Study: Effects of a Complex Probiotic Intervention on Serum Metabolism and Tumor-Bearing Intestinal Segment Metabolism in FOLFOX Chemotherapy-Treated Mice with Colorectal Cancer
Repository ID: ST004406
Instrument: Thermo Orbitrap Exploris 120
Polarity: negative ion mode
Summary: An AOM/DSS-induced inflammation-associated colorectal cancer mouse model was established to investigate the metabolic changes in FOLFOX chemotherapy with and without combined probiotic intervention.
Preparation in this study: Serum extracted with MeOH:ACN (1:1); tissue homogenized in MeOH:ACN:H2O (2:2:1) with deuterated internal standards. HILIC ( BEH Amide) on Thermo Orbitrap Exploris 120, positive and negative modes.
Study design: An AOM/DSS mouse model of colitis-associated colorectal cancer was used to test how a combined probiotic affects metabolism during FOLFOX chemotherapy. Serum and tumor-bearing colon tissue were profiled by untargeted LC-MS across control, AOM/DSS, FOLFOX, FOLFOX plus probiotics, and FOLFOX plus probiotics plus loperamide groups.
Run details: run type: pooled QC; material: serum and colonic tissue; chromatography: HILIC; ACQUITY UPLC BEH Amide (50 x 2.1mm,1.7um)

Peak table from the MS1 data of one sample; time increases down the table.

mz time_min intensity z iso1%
227.128 2.91 2.0e5 - -
166.028 2.91 1.7e5 - -
789.029 2.91 1.3e5 - -
668.027 2.91 9.8e4 - -
772.060 2.91 9.7e4 - -
309.279 2.91 8.7e4 - -
285.270 2.91 8.1e4 - -
617.132 2.91 7.8e4 - -
398.001 2.91 6.4e4 - -
160.061 2.91 4.9e4 - -
87.008 2.92 1.5e6 - -
85.029 2.92 1.5e6 - -
181.028 2.92 1.4e6 - -
124.012 2.92 1.3e6 1 14
286.977 2.92 1.1e6 - -
95.013 2.92 8.8e5 - -
281.995 2.92 6.6e5 - -
125.024 2.92 6.3e5 1 11
83.013 2.92 4.9e5 - -
484.133 2.92 4.8e5 - -
73.029 2.92 3.9e5 - -
274.140 2.92 3.7e5 - -
417.999 2.92 3.3e5 - -
123.997 2.92 3.3e5 - -
555.153 2.92 3.1e5 1 23
558.984 2.92 3.0e5 - -
433.973 2.92 2.4e5 - -
338.011 2.92 2.3e5 - -
364.091 2.92 2.2e5 - -
221.983 2.92 2.1e5 - -
123.995 2.92 2.0e5 - -
580.969 2.92 2.0e5 - -
116.928 2.92 1.9e5 - -
543.014 2.92 1.9e5 - -
99.008 2.92 1.9e5 - -
321.066 2.92 1.8e5 - -
491.122 2.92 1.6e5 - -
554.156 2.92 1.5e5 - -
185.056 2.92 1.4e5 - -
88.004 2.92 1.4e5 - -
